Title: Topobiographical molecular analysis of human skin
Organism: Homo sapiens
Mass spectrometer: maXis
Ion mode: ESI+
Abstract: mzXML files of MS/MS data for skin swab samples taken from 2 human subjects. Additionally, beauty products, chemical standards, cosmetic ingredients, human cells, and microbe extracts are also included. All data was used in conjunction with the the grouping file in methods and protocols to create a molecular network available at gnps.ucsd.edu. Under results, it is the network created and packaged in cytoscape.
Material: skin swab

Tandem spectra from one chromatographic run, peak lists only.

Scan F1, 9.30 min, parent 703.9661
703.962[12] 702.011[17] 701.533[11] 701.202[8] 701.149[8] 701.024[11] 684.949[7] 684.456[15] 683.961[17] 670.967[21] 670.468[32] 670.410[10] 669.967[71] 669.774[10] 669.547[9] 669.469[100] 669.182[7] 562.458[7] 542.776[8] 493.400[8] 365.135[9] 328.265[8] 310.218[8] 309.269[12] 298.735[10] 267.262[7] 232.122[8] 159.112[7]

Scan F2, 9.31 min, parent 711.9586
711.950[52] 708.031[8] 697.479[9] 686.936[11] 685.945[11] 677.985[11] 671.470[7] 670.976[12] 670.462[13] 669.965[100] 669.800[6] 669.461[54] 668.906[6] 663.491[6] 657.507[7] 656.488[8] 651.927[8] 600.367[7] 475.256[7] 374.167[7] 367.345[7] 294.206[7] 286.271[6] 191.138[8] 173.157[7] 157.120[7] 115.073[7] 106.046[6]

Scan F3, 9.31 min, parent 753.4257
751.573[6] 745.531[4] 677.954[4] 670.972[10] 670.469[32] 669.966[57] 669.465[100]

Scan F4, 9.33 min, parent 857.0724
857.062[73] 855.426[9] 854.393[10] 832.926[9] 831.537[18] 831.036[8] 823.071[11] 822.554[15] 816.069[25] 815.689[10] 815.566[41] 815.069[72] 814.566[100] 749.015[11] 725.565[9] 677.960[11] 677.468[8] 670.463[13] 669.970[18] 669.457[15] 666.987[9] 308.243[8] 300.112[8] 255.234[8] 178.079[9] 141.107[10] 137.130[8] 117.091[8]

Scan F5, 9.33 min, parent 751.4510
749.506[7] 749.007[14] 748.512[9] 748.408[6] 747.623[5] 747.541[5] 726.481[5] 672.458[5] 671.613[6] 671.463[9] 671.041[5] 670.966[11] 670.468[55] 670.351[5] 669.968[70] 669.466[100] 669.404[5] 668.483[6] 668.365[6] 667.489[5] 666.989[15] 298.746[5] 281.249[8] 234.178[5] 233.166[6] 174.158[5] 129.985[5] 115.112[7]

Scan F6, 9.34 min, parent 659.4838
657.498[21] 656.999[20] 656.499[59] 655.996[77] 405.318[8] 356.781[10] 347.277[9] 330.236[8] 327.759[13] 301.216[11] 299.241[16] 298.739[21] 291.213[8] 289.236[14] 272.194[22] 270.219[11] 269.717[28] 243.176[13] 241.199[8] 233.174[23] 232.196[7] 231.195[32] 214.154[9] 175.132[17] 174.157[8] 173.153[100] 117.090[28] 115.111[42]

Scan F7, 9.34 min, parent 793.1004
793.095[28] 697.500[8] 670.464[10] 669.974[12] 669.461[20] 639.459[6] 562.915[6] 523.384[12] 493.396[6] 465.339[10] 408.311[6] 407.302[10] 349.256[8] 347.279[14] 291.214[16] 290.236[10] 289.237[17] 261.201[6] 234.176[7] 233.173[26] 232.197[14] 231.194[100] 175.132[22] 174.156[8] 173.153[78] 117.090[41] 115.111[44] 115.072[10]

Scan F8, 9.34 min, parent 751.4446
749.691[11] 749.498[11] 748.627[12] 748.508[13] 746.074[12] 729.925[9] 685.430[9] 677.947[9] 670.970[12] 670.473[17] 669.970[91] 669.464[100] 667.975[10] 667.491[12] 666.976[20] 348.299[12] 331.664[9] 298.740[11] 272.193[15] 270.715[9] 269.718[12] 231.195[12] 228.183[9] 209.120[9] 191.001[11] 174.153[14] 173.154[16] 133.098[10]

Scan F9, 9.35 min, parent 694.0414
694.037[100] 692.535[25] 691.515[14] 691.162[18] 685.008[29] 669.458[44] 658.002[14] 656.998[14] 656.502[22] 655.991[14] 638.956[14] 627.310[14] 586.694[15] 464.059[14] 429.283[15] 415.832[15] 415.318[14] 365.135[16] 314.276[15] 312.752[14] 311.129[14] 278.828[16] 243.223[14] 233.175[13] 231.192[25] 190.902[14] 173.161[15] 117.088[14]

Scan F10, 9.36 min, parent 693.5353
693.531[100] 692.019[7] 690.501[10] 690.190[8] 689.991[10] 687.984[6] 686.008[10] 685.518[11] 685.020[16] 684.056[6] 669.506[7] 669.467[9] 661.434[6] 658.973[11] 652.440[7] 621.418[7] 545.397[6] 291.219[6] 277.919[6] 270.221[8] 231.196[15] 175.132[13] 174.122[6] 173.152[11] 169.201[6] 145.120[6] 123.117[6] 101.095[10]

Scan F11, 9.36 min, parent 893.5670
891.559[6] 891.140[5] 890.169[6] 816.571[7] 816.077[24] 815.573[37] 815.074[70] 814.571[100] 813.591[19] 813.096[32] 812.593[43] 812.091[79] 811.614[5] 811.119[10] 810.617[27] 810.115[59] 809.619[40] 669.971[5] 531.401[6] 429.287[8] 233.174[6] 231.195[10] 185.133[7] 174.157[5] 173.153[19] 117.089[6] 115.110[6] 115.073[5]

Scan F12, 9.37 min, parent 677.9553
677.957[48] 676.166[6] 676.107[5] 675.975[40] 675.478[55] 675.337[5] 674.976[100] 671.022[9] 670.511[12] 670.012[12] 667.482[6] 666.960[8] 655.996[8] 501.315[7] 347.134[5] 291.217[8] 231.195[11] 175.131[5] 173.154[14] 157.121[6] 117.089[10] 115.109[6]
